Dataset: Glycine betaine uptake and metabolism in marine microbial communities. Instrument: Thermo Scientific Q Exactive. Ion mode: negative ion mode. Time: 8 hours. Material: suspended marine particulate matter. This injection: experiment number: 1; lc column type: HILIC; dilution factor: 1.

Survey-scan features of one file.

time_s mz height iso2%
135 148.050 1.1e6 -
135 82.029 1.0e6 -
135 68.013 1.0e6 -
135 130.040 1.0e6 -
137 94.979 2.1e6 -
141 60.983 1.4e6 -
144 83.024 4.2e6 -
144 82.040 2.3e6 -
144 82.029 1.1e6 -
146 115.075 1.1e7 -
146 178.053 1.4e6 -
148 131.070 4.4e6 -
148 61.017 1.2e6 -
149 60.967 1.7e6 -
151 106.040 2.4e7 -
151 109.039 3.1e6 -
151 91.029 2.6e6 -
151 132.056 2.3e6 -
151 145.051 2.1e6 -
151 65.013 2.0e6 -
151 92.024 1.6e6 -
151 130.040 1.2e6 -
151 120.055 1.2e6 -
151 136.050 1.2e6 -
151 163.062 1.1e6 -
151 121.051 1.1e6 -
151 148.051 1.1e6 -
151 133.051 1.0e6 -
151 171.067 1.0e6 -
155 94.979 2.2e6 -
157 60.988 6.8e6 -
157 60.983 1.2e6 -
159 124.990 1.9e6 -
160 91.021 1.1e7 -
160 131.035 1.1e6 -
161 101.060 6.2e6 -
161 451.329 1.5e6 -
161 514.324 1.1e6 -
162 225.160 1.1e7 -
162 121.028 4.0e6 -
162 209.045 2.6e6 -
162 357.061 1.7e6 -
162 60.983 1.5e6 -
162 178.026 1.3e6 -
163 107.035 3.9e6 -
163 132.056 2.3e6 -
163 120.055 1.5e6 -
163 145.051 1.5e6 -
163 121.051 1.2e6 -
163 163.062 1.1e6 -
165 80.964 1.5e6 -
167 61.987 2.3e6 -
171 60.967 1.2e6 -
174 60.983 1.2e6 -
175 337.906 1.1e6 -
177 106.040 1.4e7 -
177 107.035 3.1e6 -
177 132.056 1.7e6 -
177 145.051 1.2e6 -
178 116.927 2.2e6 -
178 166.053 1.1e6 -
179 60.996 6.9e6 -
179 60.983 1.2e6 -
182 106.040 1.6e7 -
182 107.035 3.4e6 -
182 132.056 2.2e6 -
182 91.029 1.7e6 -
182 120.055 1.3e6 -
182 145.051 1.2e6 -
183 61.000 1.4e6 -
184 116.927 1.8e6 -
184 60.967 1.2e6 -
189 60.983 1.4e6 -
190 61.987 2.3e6 -
190 61.002 1.1e6 -
193 107.035 1.4e6 -
204 84.950 1.9e6 -
206 129.060 4.0e6 -
207 82.953 5.3e6 -
207 60.983 1.2e6 -
208 94.979 2.4e6 -
208 61.016 1.2e6 -
209 60.967 1.5e6 -
214 107.035 1.6e6 -
217 65.013 1.3e6 -
218 106.040 9.2e6 -
218 61.000 1.5e6 -
218 109.039 1.4e6 -
218 82.040 1.1e6 -
218 91.029 1.1e6 -
220 60.983 1.1e6 -
221 94.979 2.5e6 -
223 106.040 1.1e7 -
223 83.024 2.7e6 -
223 107.035 2.1e6 -
223 109.039 1.7e6 -
223 132.056 1.4e6 -
223 82.040 1.3e6 -
223 145.051 1.0e6 -
227 60.983 1.2e6 -
234 248.973 4.9e7 -
236 61.987 4.9e6 -
237 106.040 1.4e7 -
237 83.024 2.6e6 -
237 107.035 2.5e6 -
237 65.013 2.0e6 -
237 109.039 2.0e6 -
237 91.029 1.7e6 -
237 82.040 1.6e6 -
237 132.056 1.2e6 -
237 92.024 1.2e6 -
237 145.051 1.0e6 -
245 60.008 1.8e6 -
245 60.983 1.3e6 -
246 61.987 2.1e7 -
246 60.996 6.9e6 -
246 209.948 1.2e6 16
247 146.965 1.0e6 -
248 106.040 5.2e6 -
251 115.025 2.9e6 -
252 114.019 1.5e6 -
254 115.025 2.8e6 -
256 60.983 1.4e6 -
256 60.967 1.2e6 -
258 83.024 3.0e6 -
258 65.013 2.8e6 -
258 109.039 1.7e6 -
258 91.029 1.4e6 -
258 92.024 1.3e6 -
258 82.040 1.2e6 -
260 106.040 8.2e6 -
260 60.967 1.7e6 -
260 132.056 1.0e6 -
261 60.996 6.8e6 -
261 107.035 1.6e6 -
262 60.992 6.9e8 -
265 62.996 7.8e6 -
271 60.983 1.4e6 -
274 106.040 2.3e7 -
274 107.035 4.9e6 -
274 132.056 2.9e6 -
274 109.039 2.2e6 -
274 91.029 2.1e6 -
274 120.056 1.9e6 -
274 145.051 1.7e6 -
274 130.040 1.5e6 -
274 171.067 1.3e6 -
274 118.040 1.3e6 -
274 133.051 1.2e6 -
274 105.045 1.2e6 -
274 121.051 1.2e6 -
274 157.051 1.2e6 -
274 147.067 1.0e6 -
275 179.087 2.7e6 -
278 60.008 1.6e6 -
282 60.983 1.4e6 -
285 61.987 2.5e6 -
286 61.000 1.4e6 -
289 60.982 1.1e6 -
296 61.995 1.1e7 -
296 60.988 7.2e6 -
300 60.996 7.3e6 -
300 94.979 3.7e6 -
300 61.987 2.5e6 -
300 93.000 1.5e6 -
302 61.017 1.2e6 -
303 106.040 1.1e7 -
303 83.024 3.1e6 -
303 107.035 2.3e6 -
303 109.040 2.0e6 -
303 82.040 1.8e6 -
303 91.029 1.3e6 -
303 132.056 1.1e6 -
303 65.013 1.1e6 -
305 116.927 1.3e6 -
309 61.995 9.4e6 -
309 60.983 1.4e6 -
310 61.987 2.5e6 -
312 62.996 7.6e6 -
313 60.008 2.1e6 -
313 61.000 1.4e6 -
314 75.007 1.5e6 -
315 60.967 1.4e6 -
317 60.988 7.7e6 -
321 60.992 6.8e8 -
324 61.001 1.7e6 -
325 60.008 2.1e6 -
326 89.023 1.0e6 -
327 61.995 8.9e6 -
329 136.040 4.3e6 -
329 60.967 2.0e6 -
329 61.017 1.0e6 -
330 106.040 9.7e6 -
330 83.024 2.5e6 -
330 107.035 2.0e6 -
330 109.040 1.9e6 -
330 82.040 1.2e6 -
330 132.056 1.1e6 -
330 89.023 1.1e6 -
335 60.008 2.0e6 -
336 60.983 1.4e6 -
340 60.983 1.2e6 -
341 106.040 5.5e6 -
341 83.024 2.5e6 -
342 61.016 1.2e6 -
345 60.008 2.0e6 -
346 61.987 2.5e6 -
350 61.000 1.4e6 -
351 60.008 2.2e6 -
351 60.967 1.5e6 -
352 61.017 1.3e6 -
353 106.040 7.9e6 -
353 107.035 1.7e6 -
353 132.056 1.2e6 -
354 61.987 2.2e6 -
356 60.983 1.4e6 -
368 60.983 1.3e6 -
376 60.983 1.1e6 -
377 61.987 2.2e6 -
380 61.987 2.0e6 -
380 60.983 1.2e6 -
381 124.990 4.5e6 -
382 83.024 2.4e6 -
383 106.040 1.9e7 -
383 107.035 2.9e6 -
383 132.056 2.5e6 -
383 109.039 1.4e6 -
383 91.029 1.4e6 -
383 120.055 1.4e6 -
383 145.051 1.1e6 -
383 130.040 1.1e6 -
383 171.067 1.1e6 -
383 105.045 1.1e6 -
383 121.051 1.0e6 -
383 131.035 1.0e6 -
389 60.967 1.9e6 -
389 61.016 1.2e6 -
390 94.979 3.2e6 -
392 61.987 2.3e6 -
394 60.967 1.5e6 -
395 60.983 1.1e6 -
398 61.016 1.4e6 -
410 305.679 1.0e6 -
411 61.000 1.4e6 -
414 60.983 1.2e6 -
415 60.008 2.0e6 -
416 106.040 5.0e6 -
416 107.035 1.1e6 -
416 128.034 1.0e6 -
418 60.983 1.3e6 -
420 128.034 1.4e6 -
423 60.008 2.0e6 -
423 60.983 1.2e6 -
423 80.916 3.6e7 -
423 78.918 3.1e7 -
423 140.918 3.4e6 -
423 142.916 3.2e6 -
427 178.843 2.1e6 -
428 180.841 2.3e6 -
429 303.681 1.6e6 -
429 182.824 1.0e6 -
431 61.001 1.3e6 -
433 94.979 2.9e6 -
439 106.040 2.9e6 -
439 60.983 1.4e6 -
444 60.967 1.6e6 -
444 302.682 1.2e6 -
444 61.016 1.1e6 -
445 301.683 1.5e6 -
448 60.988 7.4e6 -
450 61.017 1.1e6 -
451 304.680 1.6e6 -
452 60.992 6.9e8 -
456 62.996 7.9e6 -
456 61.000 1.5e6 -
457 94.979 3.0e6 -
457 306.678 1.1e6 -
461 60.983 1.3e6 -
465 60.983 1.5e6 -
467 60.008 2.8e6 -
470 107.035 1.3e6 -
474 60.967 1.2e6 -
476 61.001 1.2e6 -
477 60.983 1.4e6 -
478 106.040 7.8e6 -
478 107.035 1.8e6 -
478 132.056 1.5e6 -
478 109.040 1.1e6 -
488 94.979 2.1e6 -
489 106.040 2.9e6 -
489 98.966 1.6e6 -
489 170.832 1.6e6 -
489 128.891 1.1e6 -
495 60.967 1.3e6 -
496 134.893 2.7e6 -
496 92.927 1.3e6 -
498 128.891 2.3e6 -
499 106.040 2.9e6 -
500 94.924 1.2e6 -
510 94.924 1.0e6 -
514 94.924 1.0e6 -
520 60.967 1.1e6 -
523 94.979 1.3e6 -
524 153.038 1.4e6 -
525 94.924 1.0e6 -
532 155.001 1.4e6 -
549 61.987 1.9e6 -
553 61.987 1.9e6 -
560 72.942 1.3e6 -
561 70.945 1.7e6 -
562 61.987 2.0e6 -
568 96.969 1.1e7 41
569 94.924 1.1e6 -
569 154.017 1.8e6 -
569 92.927 1.5e6 -
569 167.012 1.5e6 -
570 130.888 6.3e6 36
570 128.891 5.5e6 -
572 155.910 1.1e6 91
573 170.832 2.0e6 -
573 172.829 1.2e6 -
574 61.987 2.4e6 -
574 168.835 1.4e6 -
575 80.964 1.1e6 -
577 60.008 2.0e6 -
577 61.000 1.4e6 -
578 94.979 3.0e6 -
582 135.029 2.0e6 -
584 61.987 2.2e6 -
584 60.983 1.3e6 -
586 109.039 1.4e6 -
590 60.967 1.5e6 -
590 60.983 1.2e6 -
592 61.987 2.5e6 -
593 106.040 7.4e6 -
593 107.035 2.0e6 -
593 83.024 1.8e6 -
593 91.029 1.1e6 -
593 145.051 1.0e6 -
593 65.013 1.0e6 -
594 61.001 1.4e6 -
596 115.002 3.3e6 -
599 61.017 1.1e6 -
601 94.979 3.2e6 -
602 106.040 5.3e6 -
605 245.043 1.5e6 -
606 60.983 1.5e6 -
609 96.969 5.9e6 -
609 107.035 2.6e6 -
609 98.966 2.4e6 -
609 78.918 1.5e6 -
609 132.867 1.3e6 -
609 249.976 1.2e6 -
614 60.008 2.0e6 -
615 124.006 5.6e6 -
619 80.964 1.1e6 -
620 106.040 6.0e6 -
620 128.031 1.9e6 -
620 107.035 1.9e6 -
620 145.051 1.2e6 -
621 60.967 1.2e6 -
624 60.983 1.4e6 -
626 107.035 1.5e6 -
627 106.040 5.1e6 -
627 132.056 1.2e6 -
629 60.983 1.2e6 -
633 60.996 7.5e6 -
633 60.967 1.2e6 -
634 106.040 5.1e6 -
634 107.035 1.6e6 -
634 83.024 1.4e6 -
634 109.039 1.2e6 -
642 106.040 7.4e6 -
642 109.039 1.9e6 -
642 132.056 1.5e6 -
642 145.051 1.1e6 -
642 91.029 1.0e6 -
643 60.983 1.5e6 -
644 94.979 1.2e7 -
644 172.957 3.5e6 -
644 154.946 1.2e6 -
645 165.018 8.7e6 -
645 121.028 3.4e6 -
645 76.969 1.3e6 -
651 61.017 1.2e6 -
652 60.967 1.6e6 -
655 60.983 1.4e6 -
657 60.988 7.8e6 -
657 61.987 2.3e6 -
657 60.967 1.7e6 -
658 61.017 1.2e6 -
661 61.016 1.3e6 -
666 109.040 1.7e6 -
666 61.000 1.4e6 -
668 60.983 1.4e6 -
674 60.988 6.7e6 -
680 60.983 1.4e6 -
681 60.967 1.4e6 -
683 61.016 1.1e6 -
687 106.040 8.7e6 -
